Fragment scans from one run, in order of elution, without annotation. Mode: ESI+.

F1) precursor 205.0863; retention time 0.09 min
60.0768 4
71.9644 5
94.9921 5
106.0393 7
109.1001 7
131.0845 8
136.0228 5
145.0992 8
149.0943 8
159.0788 9
159.1158 14
163.0738 14
163.1102 8
177.0531 11
177.0893 17
187.0740 16
187.1100 9
205.0846 100

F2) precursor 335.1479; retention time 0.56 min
90.9761 100
198.9559 8
204.9559 4
220.9337 10
284.9409 13
335.1464 19

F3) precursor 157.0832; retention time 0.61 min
129.0694 1
142.0773 1
157.0866 100

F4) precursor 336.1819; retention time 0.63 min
335.2023 1
336.1051 3
336.1461 32
336.1818 100
336.2177 54

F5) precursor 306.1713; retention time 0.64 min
288.1612 1
306.1709 100

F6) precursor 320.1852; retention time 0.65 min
319.1322 1
319.1685 6
319.2059 5
320.0657 1
320.1147 3
320.1504 47
320.1863 100
320.2223 35

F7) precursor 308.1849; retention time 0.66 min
276.1433 1
290.1375 1
290.1775 1
308.1864 100

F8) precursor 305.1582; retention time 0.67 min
273.1226 1
305.1554 100

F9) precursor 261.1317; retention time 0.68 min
229.0970 1
261.1292 100

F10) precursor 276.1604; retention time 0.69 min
176.1417 1
216.1007 1
230.1174 1
232.1329 1
244.0965 1
258.0747 1
258.1104 1
258.1482 1
259.1082 1
276.1588 100

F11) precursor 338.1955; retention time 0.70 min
141.0547 1
160.0971 1
260.0917 1
264.1237 1
274.0735 1
274.1075 1
278.1029 1
278.1405 1
292.1151 2
293.1149 1
293.1492 1
306.1004 1
306.1551 4
320.0779 1
320.1154 2
320.1523 1
320.1863 1
331.3477 1
338.1971 100

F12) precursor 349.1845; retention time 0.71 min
131.1266 19
135.0420 18
156.9542 18
229.9825 19
234.0737 20
257.1140 18
272.0909 22
276.1242 22
286.1107 47
288.1256 32
290.1443 35
304.0847 31
304.1205 92
305.1137 37
318.1048 19
318.1405 52
322.1313 43
332.0775 37
332.1168 100
332.1578 77
332.1874 58
333.1070 18

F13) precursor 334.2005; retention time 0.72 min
288.1268 1
302.1414 1
316.0876 1
316.1241 2
316.1533 2
334.2025 100

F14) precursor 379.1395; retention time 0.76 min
75.0269 32
81.8998 29
91.0779 29
129.9658 33
164.0372 33
192.9994 32
219.9033 52
229.7627 34
252.7718 33
277.1366 33
303.1991 30
306.0978 34
311.1605 35
316.1213 44
334.1374 73
344.1177 55
348.0349 35
348.1092 58
352.1006 32
362.0891 100
362.1288 78
362.1644 52

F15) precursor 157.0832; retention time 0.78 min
90.9788 1
97.0278 2
97.0639 2
111.0793 2
126.1184 1
129.0691 3
133.0070 3
139.0381 2
139.0747 2
142.0771 4
157.0830 100

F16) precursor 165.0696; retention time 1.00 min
109.0645 1
119.0499 1
119.0854 1
123.0800 1
137.0598 1
137.0701 1
137.0958 2
147.0801 2
165.0691 100

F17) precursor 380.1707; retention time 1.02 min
203.1039 9
274.1084 10
293.1134 8
303.0968 9
317.1118 21
319.1260 17
321.1083 25
321.1440 9
335.0864 18
335.1252 53
337.1398 9
345.1090 29
345.1421 10
349.1051 13
349.1617 9
353.0996 7
353.1372 9
363.0798 23
363.1203 100
363.1563 24
364.1045 13
378.0102 8

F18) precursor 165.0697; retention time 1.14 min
109.0639 1
109.1004 1
119.0849 1
123.0801 2
137.0587 1
137.0957 2
141.0644 1
147.0802 2
165.0690 100

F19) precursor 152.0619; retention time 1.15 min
83.0491 1
110.0595 4
124.0756 1
134.0595 1
152.0618 100

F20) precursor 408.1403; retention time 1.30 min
170.0792 13
283.0950 13
305.1129 11
317.1060 17
319.1262 13
327.0872 12
329.1123 11
331.0853 9
335.1190 15
345.1014 40
347.1210 22
349.1011 15
349.1356 13
363.1166 55
364.1040 12
365.1225 12
373.0989 32
373.1395 20
377.1354 12
381.1270 13
391.1112 100
391.1508 34

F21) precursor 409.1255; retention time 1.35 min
283.0913 11
302.1006 13
303.0865 15
319.1290 15
321.1093 18
335.0849 15
335.1241 16
345.1046 31
345.1422 12
346.0925 10
346.1292 17
347.1228 32
349.1017 24
349.1362 12
363.1157 69
364.1049 11
373.0997 41
373.1391 21
374.0852 15
391.1088 100
391.1566 50
392.1362 23

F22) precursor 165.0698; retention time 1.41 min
105.0694 1
109.0644 1
109.1004 1
119.0484 1
119.0849 1
123.0802 1
137.0602 1
137.0956 2
141.0646 1
147.0437 1
147.0800 2
165.0690 100

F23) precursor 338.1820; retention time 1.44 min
249.1223 15
250.1066 11
275.0998 19
276.0860 12
277.1175 12
278.1008 15
279.0979 22
279.1329 11
293.1119 52
294.0951 16
295.1281 12
303.0951 21
303.1312 11
304.0806 14
307.0905 12
307.1254 12
307.1550 24
311.1248 10
321.1068 100
321.1434 40
322.0899 27
322.1256 16

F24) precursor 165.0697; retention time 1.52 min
119.0840 1
123.0797 2
137.0583 1
137.0954 2
141.0634 1
147.0801 2
165.0690 100

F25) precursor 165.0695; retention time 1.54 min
109.0645 1
109.1010 1
119.0855 1
123.0798 2
137.0597 1
137.0957 2
141.0652 1
147.0437 1
147.0798 2
165.0690 100

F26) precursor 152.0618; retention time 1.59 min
110.0597 2
124.0756 1
152.0610 100

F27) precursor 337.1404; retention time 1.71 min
248.1272 1
249.0867 1
263.1021 2
273.0853 1
274.1070 2
275.1000 1
277.0799 1
277.1172 2
291.0961 5
291.1327 7
292.1172 2
293.1104 1
295.1277 1
301.1160 1
305.1128 2
309.1074 2
319.0909 8
319.1278 16
319.1639 3
320.0753 1
320.1119 4
337.1393 100

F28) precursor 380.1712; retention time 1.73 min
291.1335 14
303.0959 10
307.1259 8
317.1133 24
318.0964 10
319.1293 14
320.1127 8
321.1070 22
335.0850 10
335.1229 47
336.1048 13
337.1397 12
345.1061 23
345.1456 11
346.0911 8
349.1017 12
349.1414 9
353.1358 8
363.0778 11
363.1188 100
363.1562 28
364.1056 11

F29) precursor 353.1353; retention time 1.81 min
112.0747 2
220.0945 2
263.1005 2
263.1344 2
289.1181 6
291.1335 4
292.1162 3
293.1122 7
307.0917 5
307.1281 13
308.1103 2
309.1454 2
317.1121 7
318.0960 3
321.1070 5
321.1723 4
325.1073 2
335.0860 9
335.1230 28
335.1598 5
336.1039 5
353.1342 100

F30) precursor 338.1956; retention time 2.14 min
232.0967 11
249.1242 13
250.1070 14
265.1186 18
275.1053 22
277.1199 15
279.0973 28
279.1334 20
293.1143 54
293.1507 17
294.0958 19
294.1363 15
303.0984 17
303.1357 12
307.0949 12
307.1305 20
311.1264 14
321.1093 100
321.1463 79
322.0905 16
322.1263 19
338.1954 17

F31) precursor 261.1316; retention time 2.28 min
132.1018 1
173.0963 1
201.0916 1
215.1041 1
216.1026 1
217.0980 1
233.0975 1
233.1301 1
243.0774 1
243.1126 1
244.0974 1
261.1296 100

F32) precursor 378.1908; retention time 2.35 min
287.0956 5
289.1163 5
305.1103 6
315.0927 5
315.1283 8
316.1170 7
317.1457 6
319.1277 14
333.1056 15
333.1437 19
334.1300 5
335.1217 6
335.1598 6
343.1269 12
347.0850 5
347.1240 15
351.1233 6
361.1012 26
361.1393 49
361.1752 6
362.1176 7
378.1911 100

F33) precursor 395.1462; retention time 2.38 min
274.1065 4
289.1125 4
303.0936 4
317.1106 7
321.1070 6
321.1426 4
331.1241 12
332.1133 4
333.1402 7
335.1225 14
345.1039 5
349.0995 7
349.1377 19
350.1247 4
351.1538 5
359.1212 13
363.1176 13
377.0940 11
377.1332 46
377.1719 11
378.1151 7
395.1428 100

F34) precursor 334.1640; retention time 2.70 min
228.1010 1
256.0962 1
270.1115 1
272.1279 1
273.1227 1
274.1024 1
288.0872 1
288.1230 3
289.1170 1
290.1369 1
298.1079 1
298.1442 1
302.1070 1
302.1460 1
306.0986 1
306.1345 1
316.0831 2
316.1195 4
316.1530 3
317.1125 2
317.1491 1
334.1645 100

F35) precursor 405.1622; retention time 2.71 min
126.0655 4
154.0604 9
238.0814 5
256.0919 7
286.1022 100
387.1558 4
405.1637 59

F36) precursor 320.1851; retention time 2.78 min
232.0977 1
242.0810 1
246.0767 1
246.1131 1
256.0977 1
260.0882 1
260.1315 1
274.1093 2
274.1446 1
275.1059 1
275.1397 1
276.1260 1
284.1281 1
288.0904 1
292.1205 2
292.1575 1
302.1012 3
302.1425 3
302.1775 1
303.1000 1
303.1353 1
320.1873 100

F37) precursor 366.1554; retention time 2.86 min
260.1297 7
289.1185 15
293.1141 11
303.1336 11
304.1187 11
305.1509 9
307.0934 8
307.1299 25
317.1126 20
321.1091 15
321.1463 30
322.1260 13
323.1629 8
331.1260 16
332.1153 8
335.1261 40
335.1625 10
349.1027 14
349.1411 100
349.1793 19
350.1226 12
366.1582 58

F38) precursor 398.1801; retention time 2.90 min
274.1063 4
292.1166 4
302.1016 3
306.0979 3
306.1339 4
316.1177 5
320.1124 8
334.0923 4
334.1282 9
335.1130 3
338.1244 7
348.1086 7
352.1031 4
352.1381 11
362.1243 11
362.1565 11
363.1081 3
366.1181 8
366.1554 4
380.1316 22
380.1713 39
398.1784 100

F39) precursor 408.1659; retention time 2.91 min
317.1134 18
331.0889 9
331.1279 25
335.1232 22
345.1435 23
347.1617 12
349.1034 12
349.1399 37
359.1241 28
363.1167 30
363.1562 39
364.1392 16
365.1724 13
373.1391 26
377.0960 14
377.1358 54
377.1745 16
391.1066 28
391.1509 100
391.1893 21
392.1325 17
408.1674 37

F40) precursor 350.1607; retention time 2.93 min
261.1254 14
263.1042 10
277.1181 22
287.1022 15
288.1238 10
289.1190 16
291.0978 17
291.1337 35
292.1157 16
301.1191 15
305.1131 46
305.1500 33
306.1358 16
307.1666 20
315.1326 17
319.0945 22
319.1295 51
323.1307 14
333.1078 56
333.1456 100
333.1828 16
334.1305 24

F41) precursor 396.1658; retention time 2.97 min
305.1129 16
319.1273 27
323.1240 24
333.1074 15
333.1424 20
334.1292 16
335.1588 12
337.1003 13
337.1393 32
347.0856 12
347.1233 26
351.1185 22
351.1538 36
352.1339 21
361.1421 24
362.1205 14
365.0952 17
365.1339 61
379.1110 36
379.1492 100
379.1883 18
380.1305 21

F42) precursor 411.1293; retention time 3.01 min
321.1466 14
329.1039 15
333.1082 20
333.1468 25
337.1416 26
347.1237 30
347.1609 21
349.1393 14
351.1202 38
351.1576 21
361.1047 20
361.1387 22
365.1364 45
365.1752 20
375.1153 23
375.1574 25
379.1093 35
379.1534 39
393.1245 66
393.1706 79
394.1527 14
411.1249 100

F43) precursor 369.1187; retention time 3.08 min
252.1237 17
264.1236 17
278.1010 18
280.1178 14
288.1221 18
292.0826 16
292.1187 26
296.1111 30
306.0990 18
306.1353 34
310.1296 31
320.1139 22
324.1092 17
324.1451 40
334.0929 20
334.1290 47
334.1653 17
338.1261 38
342.1443 19
352.1019 45
352.1399 100
352.1765 41

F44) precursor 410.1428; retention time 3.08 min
291.0972 17
319.1302 27
333.1068 31
333.1451 26
337.1403 28
347.1232 37
348.1451 17
351.1177 53
351.1551 29
361.1035 25
361.1395 26
365.1364 51
365.1745 25
366.1542 23
367.1551 18
375.1138 27
375.1596 29
379.1111 41
379.1515 56
393.1245 87
393.1711 100
394.1514 20

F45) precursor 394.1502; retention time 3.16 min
299.0974 12
303.1312 13
317.1084 33
321.1088 16
321.1438 14
331.1301 24
332.1500 12
335.1227 44
335.1592 15
345.1066 24
345.1436 17
349.1385 46
349.1769 17
350.1226 19
351.1527 17
359.1189 20
359.1591 15
363.1180 58
363.1550 34
377.1342 100
377.1696 78
378.1529 16

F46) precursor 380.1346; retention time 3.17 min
272.1262 7
303.0968 10
303.1328 7
307.1298 9
317.1498 7
318.1349 8
321.1090 9
321.1447 10
331.1290 13
334.1315 9
335.1246 9
335.1593 17
336.1406 9
349.1031 9
349.1389 29
362.1190 16
362.1609 14
362.1944 8
363.1161 18
363.1554 68
363.1932 10
380.1351 100

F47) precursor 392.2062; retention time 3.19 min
55.9399 2
80.9809 2
93.0359 2
257.8310 2
261.7725 2
319.1286 2
322.7276 2
329.1155 3
330.1343 3
331.1660 2
333.1094 3
333.1462 6
334.1713 2
347.1620 5
349.1407 4
349.1784 3
361.1417 12
361.1769 2
375.1160 3
375.1544 18
376.1414 4
392.2095 100

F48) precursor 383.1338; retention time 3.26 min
291.1337 31
304.1168 34
305.1113 25
306.0973 27
309.1075 34
309.1455 32
319.1332 39
322.1310 36
323.1247 68
333.1070 33
333.1455 29
337.1393 76
338.1252 26
350.1257 48
351.1202 74
351.1521 60
355.1576 25
364.1394 72
364.1764 30
365.1381 100
365.1714 83
366.1553 32

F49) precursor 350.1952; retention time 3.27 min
150.1277 1
272.0913 1
276.1259 1
286.1098 1
288.1207 1
288.1617 1
290.1040 2
290.1420 1
300.0889 1
304.1203 3
304.1572 1
305.1473 1
314.1044 1
314.1409 1
318.0955 1
318.1412 2
322.1301 1
332.1177 4
332.1518 4
332.1876 6
333.1463 2
350.1980 100

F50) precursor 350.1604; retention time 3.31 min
122.0955 8
273.1234 5
277.1201 8
291.0984 8
291.1345 19
291.1713 5
301.1165 10
305.1139 6
305.1500 16
306.1306 10
307.1660 7
315.1331 6
319.0941 9
319.1300 35
319.1658 9
323.1280 5
323.1626 5
333.1089 13
333.1463 47
333.1846 11
334.1277 12
350.1616 100

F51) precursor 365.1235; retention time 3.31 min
138.0913 12
277.1195 12
287.1030 11
290.1067 10
290.1420 13
291.1354 17
301.1160 11
305.1145 33
305.1508 22
315.0973 8
319.1306 41
319.1661 18
329.1498 13
332.1150 9
332.1497 13
333.1100 52
333.1466 70
333.1804 11
347.1243 54
347.1624 100
347.2025 17
348.1485 18

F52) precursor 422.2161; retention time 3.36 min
138.0537 2
155.8800 2
165.0667 2
251.7782 2
278.2959 2
331.8388 1
344.0652 2
345.1454 2
360.1385 2
363.1550 3
373.1411 3
374.1608 2
376.1371 2
377.1718 3
386.1961 3
391.1484 6
391.1899 2
404.2097 3
405.1236 4
405.1653 6
405.2054 4
422.2213 100

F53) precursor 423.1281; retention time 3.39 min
127.1239 4
173.8408 5
242.7532 4
318.7595 5
331.1276 5
345.1482 4
347.1226 5
359.1607 7
362.1626 5
363.1191 7
363.1571 7
376.1352 5
377.1715 8
379.1872 10
391.1496 18
391.1880 9
404.1330 6
404.1743 9
405.1253 5
405.1640 17
405.2068 5
423.1271 100

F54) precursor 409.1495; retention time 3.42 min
129.9843 2
227.0498 3
307.1349 4
317.1156 4
328.9583 2
331.1299 4
333.1899 2
335.1243 4
348.1485 5
349.1397 6
359.1253 4
359.1596 4
363.1571 12
365.1704 2
365.2081 3
377.1312 15
377.1767 8
390.1994 4
391.1042 3
391.1501 18
391.1901 11
409.1510 100

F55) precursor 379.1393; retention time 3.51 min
58.8897 21
65.9602 22
100.0534 21
119.0053 26
190.9231 28
232.7916 23
250.9315 26
277.0041 25
319.1312 27
332.1461 24
333.1462 40
346.1265 26
346.1650 28
347.1232 51
347.1620 79
351.1578 22
360.1411 55
361.1394 100
361.1781 79

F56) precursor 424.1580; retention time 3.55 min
56.9040 23
113.0756 24
238.1052 36
326.1725 22
328.1210 25
332.1498 36
346.1250 24
347.1622 27
350.1628 26
351.1601 45
364.1403 45
365.1363 24
379.1515 28
379.1887 41
392.1714 54
393.1308 37
393.1686 64
406.1509 49
406.1867 49
406.2253 78
407.1384 24
407.1868 100

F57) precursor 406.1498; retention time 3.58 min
57.9249 18
69.0773 18
100.0553 18
130.9578 20
145.0325 18
161.9543 20
168.9818 20
178.9534 20
265.0009 19
316.3047 22
324.0583 21
330.1415 30
347.1247 43
347.1628 39
357.1496 32
361.1791 33
375.1202 62
375.1540 98
375.1923 24
379.1548 20
389.1285 81
389.1735 100

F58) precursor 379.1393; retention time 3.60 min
90.0358 33
93.1039 40
127.9777 39
278.9581 33
288.1195 35
296.1721 36
305.1498 40
311.7631 50
318.1317 57
318.1703 71
319.1622 63
333.1441 42
336.1597 40
340.6560 37
347.1242 74
347.1613 76
360.1439 42
361.1381 79
361.1768 100
366.0731 37

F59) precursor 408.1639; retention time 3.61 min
130.8372 15
192.1229 14
218.2637 15
246.1793 15
304.1567 17
331.1290 35
333.9945 16
335.1237 20
345.1483 25
345.3940 15
349.1417 45
349.1797 24
359.1256 17
363.1575 39
365.1231 14
365.1713 14
373.1419 28
377.1319 75
377.1740 57
391.1502 100
391.1902 53
408.1661 45

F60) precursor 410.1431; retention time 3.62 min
333.1143 25
333.1484 32
337.1442 30
337.1790 18
347.1255 32
349.1801 22
351.1227 28
351.1574 45
361.1423 29
364.1769 23
365.1375 23
365.1747 39
375.1564 24
378.1576 30
379.1147 22
379.1502 77
392.1378 33
392.1722 28
392.2109 48
393.1296 25
393.1711 100
393.2093 41

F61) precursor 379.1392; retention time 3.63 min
63.0607 23
63.9141 22
65.9064 28
84.8740 25
143.9170 25
185.1170 26
294.1244 30
310.3778 25
319.1290 40
319.1674 45
331.8762 28
333.1428 45
333.1812 31
334.1313 29
335.1628 28
347.1237 74
347.1621 77
351.1579 28
360.1410 50
360.1787 29
361.1385 100
361.1762 77

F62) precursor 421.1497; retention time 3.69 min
51.9029 3
92.8876 3
97.8521 3
149.9940 3
186.1312 5
190.1631 3
217.8782 3
260.2783 4
269.3222 3
312.9063 3
389.1317 7
389.1713 8
403.1450 4
403.1885 8
421.1548 100

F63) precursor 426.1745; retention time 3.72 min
334.1271 24
337.1404 37
339.1258 24
349.1407 66
349.1807 30
350.1596 24
353.1362 67
359.1643 30
363.1631 23
364.1393 33
367.1535 55
377.1360 34
380.2055 32
381.1725 51
383.1566 24
391.1555 51
394.1112 29
395.1471 46
395.1828 60
408.1973 56
409.1641 100
409.2019 59

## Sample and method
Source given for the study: environmental samples
Mass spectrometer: Q Exactive
Sample: material: deep seawater dissolved organic matter; setting: California Current Ecosystem, deep water (>500 m)
Study: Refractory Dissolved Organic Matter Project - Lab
